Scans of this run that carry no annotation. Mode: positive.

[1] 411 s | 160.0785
low abundance: 56.942, 114.091, 127.979. less abundant: 72.937, 74.042, 92.052, 97.969, 133.064, 136.042, 141.958. abundant: 75.026, 113.963, 118.032.

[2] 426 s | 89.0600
low abundance: 56.965, 89.060. less abundant: 70.065, 72.044. abundant: 61.029.

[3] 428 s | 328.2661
low abundance: 93.036, 149.095, 304.230. less abundant: 117.073, 286.220. abundant: 75.026, 98.984.

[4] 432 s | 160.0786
low abundance: 56.942, 95.085, 127.979. less abundant: 72.937, 74.042, 97.969, 133.065, 136.042, 141.958. abundant: 75.026, 92.052, 113.964, 118.032.

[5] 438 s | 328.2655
less abundant: 93.036, 117.073, 241.015, 286.220. abundant: 75.026, 98.984.

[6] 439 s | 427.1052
low abundance: 83.049, 115.020, 128.898, 223.005, 242.019, 282.103, 325.986, 408.367. less abundant: 210.968, 232.977, 233.983, 259.025, 343.998, 345.001. abundant: 241.016.

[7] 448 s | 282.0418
low abundance: 149.023, 164.920, 197.026, 242.015, 259.026. less abundant: 150.026, 151.028. abundant: 241.015.

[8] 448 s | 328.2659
low abundance: 76.026. less abundant: 93.037, 117.073, 241.016, 286.220. abundant: 75.026, 98.984.

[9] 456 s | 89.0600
low abundance: 70.895. less abundant: 70.065, 72.044. abundant: 61.029.

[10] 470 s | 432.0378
low abundance: 91.070, 152.042. less abundant: 98.984, 131.049. abundant: 151.039.

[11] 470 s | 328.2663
low abundance: 89.041, 151.038, 180.088, 213.020, 231.031, 270.054. less abundant: 93.037, 117.073, 286.219. abundant: 75.026, 98.984.

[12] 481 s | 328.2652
low abundance: 93.037, 150.067, 175.076, 214.028, 231.054, 282.043. less abundant: 117.073, 137.060, 213.044, 269.032, 286.220, 287.080. abundant: 75.026, 98.984.

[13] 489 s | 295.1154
low abundance: 261.169. less abundant: 113.963, 115.039, 129.018, 149.023, 158.053, 213.021, 231.031, 295.115. abundant: 157.049.

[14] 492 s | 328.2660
low abundance: 89.041, 231.053. less abundant: 93.036, 117.073, 137.059, 213.044, 286.220, 287.079. abundant: 75.026, 98.984.

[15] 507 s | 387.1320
low abundance: 137.060. less abundant: 195.033, 247.026. abundant: 213.043, 229.016, 231.054.

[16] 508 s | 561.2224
low abundance: 229.016, 245.071, 388.134. less abundant: 247.026. abundant: 213.043, 231.054, 387.132.

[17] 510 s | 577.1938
low abundance: 230.019. less abundant: 261.042, 384.086, 403.103. abundant: 229.015, 247.026, 385.093.

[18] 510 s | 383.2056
low abundance: 121.065, 151.075, 179.070, 213.043, 215.143, 225.128, 233.117, 241.159, 289.143, 300.095, 383.201. less abundant: 119.049, 133.065, 138.063, 147.044, 149.060, 150.067, 163.071, 193.049, 243.137, 298.079, 329.102. abundant: 137.059, 161.059, 162.067, 297.075, 299.091.

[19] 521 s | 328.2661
low abundance: 107.085, 131.049, 162.068, 229.123, 247.132, 257.154, 297.075, 304.230. less abundant: 117.073, 133.065, 137.060, 279.065, 286.218. abundant: 75.026, 98.984, 311.090.

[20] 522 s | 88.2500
low abundance: 79.906. abundant: 61.029, 70.065, 72.044.

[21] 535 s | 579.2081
low abundance: 244.034, 275.057, 287.053. less abundant: 198.033, 242.021, 245.138, 316.059, 317.067. abundant: 243.031, 261.042, 286.049, 299.057.

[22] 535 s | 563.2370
low abundance: 302.098, 319.107. less abundant: 137.059, 149.060, 153.054, 161.060, 177.055, 227.059, 245.069, 285.133, 310.118. abundant: 301.095.

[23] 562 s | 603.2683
low abundance: 228.063, 259.086, 263.080, 416.166. abundant: 227.059, 245.069, 415.164.

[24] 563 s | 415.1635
low abundance: 107.085, 243.031. less abundant: 209.048. abundant: 227.059, 245.069.

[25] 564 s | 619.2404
low abundance: 244.034, 275.057. less abundant: 413.126, 431.136. abundant: 243.031, 261.042.

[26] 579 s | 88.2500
abundant: 61.029, 70.065, 72.044.

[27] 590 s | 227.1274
less abundant: 67.054, 79.054, 81.070, 95.049, 95.085, 107.049, 107.086, 109.101, 121.101, 131.086, 133.101, 135.081, 135.117, 149.060, 149.096, 173.096, 175.112, 181.123, 186.222. abundant: 85.028, 93.070, 97.101, 125.096, 145.101, 163.112, 191.107, 209.118, 227.125.

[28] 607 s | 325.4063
abundant: 81.070, 93.070, 95.086, 105.070, 107.085, 109.065, 109.101, 119.085, 121.101, 123.080, 131.085, 133.101, 135.081, 145.101, 147.117, 151.075, 159.117, 213.163, 215.179, 227.179, 231.137, 231.174, 243.173, 247.168, 261.185, 273.184, 289.180, 291.195.

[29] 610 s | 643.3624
less abundant: 203.106, 267.174, 314.183, 331.189. abundant: 185.096, 313.179.

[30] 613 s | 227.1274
less abundant: 55.054, 67.054, 79.054, 95.049, 121.101, 133.101, 135.116, 145.101, 149.096, 163.111, 163.148, 171.101, 171.116, 191.143. abundant: 81.070, 93.070, 95.086, 97.101, 107.085, 109.101, 125.096, 135.080, 149.133, 153.091, 181.159, 186.221, 209.153, 227.126.

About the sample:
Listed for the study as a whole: Bacteria, Fungi
MS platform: Q Exactive Plus
Sample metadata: method: reverse phase LC-MS/MS, Q Exactive Plus; extract: 50% methanol soak; material: wood shavings extract
Study: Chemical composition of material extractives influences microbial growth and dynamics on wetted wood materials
